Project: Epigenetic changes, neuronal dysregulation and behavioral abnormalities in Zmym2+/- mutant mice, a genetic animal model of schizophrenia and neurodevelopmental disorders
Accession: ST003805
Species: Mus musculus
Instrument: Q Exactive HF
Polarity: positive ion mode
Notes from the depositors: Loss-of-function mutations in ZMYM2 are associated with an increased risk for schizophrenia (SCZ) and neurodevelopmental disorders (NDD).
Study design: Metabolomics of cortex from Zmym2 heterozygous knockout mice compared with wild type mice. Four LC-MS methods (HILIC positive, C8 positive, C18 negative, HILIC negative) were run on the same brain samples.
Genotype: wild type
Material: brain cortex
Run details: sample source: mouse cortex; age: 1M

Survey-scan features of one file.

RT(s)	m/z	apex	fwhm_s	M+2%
374	126.022	4.1e8	1	-
374	128.018	1.8e7	2	-
375	127.026	7.3e6	1	-
375	108.012	3.2e6	1	-
375	526.293	1.4e7	3	5
375	124.087	1.7e7	4	-
376	126.022	2.1e8	1	-
377	144.982	9.3e6	5	-
377	502.293	9.0e6	3	5
377	148.004	5.7e6	4	-
377	146.980	4.3e6	6	-
377	127.026	3.1e6	3	-
378	438.298	5.0e6	3	3
378	148.061	4.6e6	5	1
378	128.018	4.0e6	1	-
378	124.087	2.3e7	1	-
379	137.046	4.6e6	6	-
379	124.087	2.5e7	2	-
380	203.053	3.6e7	5	1
380	482.324	1.4e7	3	4
381	126.022	4.0e7	3	-
381	124.087	2.6e7	1	-
383	101.071	3.9e6	6	-
385	454.293	3.0e6	3	3
386	101.071	4.3e6	1	-
387	124.087	3.1e7	2	-
387	101.071	4.7e6	2	-
389	116.107	3.1e6	2	-
389	126.022	8.8e6	1	-
389	124.087	3.1e7	3	-
389	101.071	5.2e6	3	-
389	144.982	3.7e6	3	-
390	116.107	3.0e6	2	-
390	126.022	9.0e6	6	-
390	101.071	5.5e6	2	-
391	101.071	5.5e6	2	-
392	101.071	5.2e6	2	-
392	116.107	3.1e6	5	-
393	124.087	2.6e7	1	-
394	101.071	5.4e6	3	-
395	124.087	1.7e7	3	-
397	114.066	8.6e6	1	-
400	114.066	2.9e7	2	-
400	782.569	8.6e7	4	13
401	114.066	2.1e7	1	-
402	114.066	1.8e7	2	-
402	124.087	6.2e6	3	-
402	214.090	5.0e6	13	-
402	788.615	6.7e7	4	13
402	786.600	3.0e7	4	-
402	785.589	4.7e6	3	-
405	763.593	4.5e6	2	1
405	84.619	3.3e6	3	-
405	760.584	2.5e8	5	-
405	84.508	7.4e6	5	-
405	84.509	4.9e6	5	-
405	84.619	3.5e6	3	-
406	762.592	3.6e7	4	6
406	758.569	1.2e7	6	-
407	81.617	3.4e6	1	-
407	746.606	5.1e6	5	10
409	732.554	2.3e7	6	-
409	734.569	2.3e8	5	11
409	81.617	6.8e6	5	-
409	81.618	4.6e6	4	-
410	81.729	2.9e6	5	-
410	166.086	5.1e6	1	-
411	720.554	3.3e6	4	12
411	720.590	2.9e6	4	12
411	706.538	2.2e7	4	10
411	124.087	8.1e6	3	-
412	120.081	4.1e6	1	-
412	166.086	2.0e7	4	1
412	124.087	1.3e7	2	-
413	120.081	3.6e6	2	-
413	174.137	3.1e7	4	1
413	128.131	4.2e6	3	-
413	173.130	3.2e6	3	4
414	756.551	3.8e6	6	-
414	101.071	4.5e6	3	-
416	214.090	7.3e6	8	-
417	124.087	1.9e7	1	-
417	124.087	2.0e7	1	-
417	101.071	6.0e6	1	-
417	182.081	5.9e6	2	1
418	124.087	2.0e7	2	-
418	101.071	6.0e6	1	-
419	214.090	7.3e6	4	-
419	101.071	6.5e6	1	-
423	158.154	6.5e6	3	-
423	101.071	6.9e6	1	-
423	74.097	3.7e6	4	-
424	124.087	1.8e7	2	-
424	101.071	6.5e6	1	-
425	124.087	1.3e7	4	-
425	132.102	7.3e6	1	-
426	74.097	5.2e6	3	-
426	101.071	6.0e6	3	-
427	132.102	1.9e7	2	-
427	86.096	3.3e6	2	-
427	214.090	7.3e6	8	-
427	74.097	5.2e6	2	-
428	74.097	5.4e6	2	-
428	86.096	4.4e6	2	-
428	132.102	1.9e7	2	-
428	101.071	5.3e6	6	-
429	74.097	7.7e6	4	-
429	124.087	5.9e6	1	-
430	124.087	5.3e6	2	-
430	214.090	6.8e6	3	-
432	74.096	7.9e6	2	-
432	150.058	7.0e6	2	4
434	74.096	7.8e6	2	-
434	214.090	6.6e6	3	-
435	74.097	8.2e6	2	-
435	86.096	3.7e6	2	-
435	731.605	4.2e7	5	-
435	132.102	1.1e7	5	-
436	753.587	4.6e6	5	11
436	729.591	1.5e7	4	-
436	74.097	9.3e6	1	-
436	733.612	4.6e6	5	-
437	74.097	9.9e6	1	-
437	214.090	7.2e6	3	-
438	74.097	9.7e6	1	-
439	74.097	1.1e7	3	-
440	703.575	3.0e6	4	9
440	214.090	6.6e6	2	-
441	74.097	1.1e7	1	-
442	74.097	1.1e7	2	-
442	74.097	1.1e7	1	-
443	74.097	1.0e7	1	-
444	74.097	1.1e7	1	-
445	74.097	1.1e7	2	-
445	226.952	8.5e6	1	-
445	90.977	5.7e6	1	-
445	158.964	3.1e6	1	-
445	74.097	1.1e7	4	-
445	90.977	7.3e6	1	-
446	90.977	1.2e7	1	-
446	158.964	5.8e6	1	-
447	226.952	2.3e7	3	-
447	90.977	1.4e7	1	-
447	74.097	1.1e7	1	-
447	158.964	6.3e6	3	1
448	90.977	1.4e7	2	-
448	90.977	1.1e7	2	-
448	74.097	1.0e7	1	-
449	74.097	1.1e7	3	-
450	74.097	1.2e7	2	-
451	74.097	1.2e7	1	-
451	90.977	3.8e6	2	-
451	214.090	6.9e6	8	-
451	74.097	1.2e7	1	-
452	74.097	1.2e7	1	-
452	118.087	3.3e6	1	-
452	74.097	1.2e7	1	-
453	202.180	4.5e6	1	-
453	126.137	3.8e6	1	-
453	74.097	1.2e7	1	-
453	126.137	5.2e6	2	-
454	126.137	1.5e7	2	-
454	118.087	8.7e6	2	-
454	80.131	3.1e6	1	-
455	118.087	1.1e7	2	-
455	202.180	1.5e7	4	-
455	214.090	7.0e6	2	-
455	80.131	4.4e6	2	-
456	126.137	1.6e7	3	-
456	118.087	8.2e6	2	-
456	102.128	3.1e6	3	-
456	74.097	1.1e7	1	-
456	80.131	3.8e6	1	-
457	74.096	1.2e7	4	-
457	214.090	8.0e6	1	-
457	74.097	1.3e7	1	-
457	126.137	8.5e6	1	-
458	118.087	3.5e6	2	-
458	74.096	1.2e7	1	-
458	102.128	2.9e6	6	-
458	74.096	1.2e7	5	-
459	214.090	7.7e6	3	-
461	104.071	4.8e7	1	-
461	104.071	9.7e7	1	-
461	87.044	2.7e7	1	-
461	86.060	2.7e7	1	-
462	87.044	4.0e7	1	-
462	86.060	4.0e7	2	-
462	148.061	8.7e6	1	-
462	214.090	7.9e6	4	-
462	544.340	3.8e6	3	5
462	87.044	5.1e7	1	1
462	86.060	4.0e7	1	-
463	104.071	1.9e8	3	-
463	87.044	5.2e7	2	1
463	74.097	7.2e6	2	-
463	522.356	3.7e6	3	5
463	582.296	3.1e6	2	6
463	130.050	7.4e6	1	-
463	560.311	3.9e6	3	6
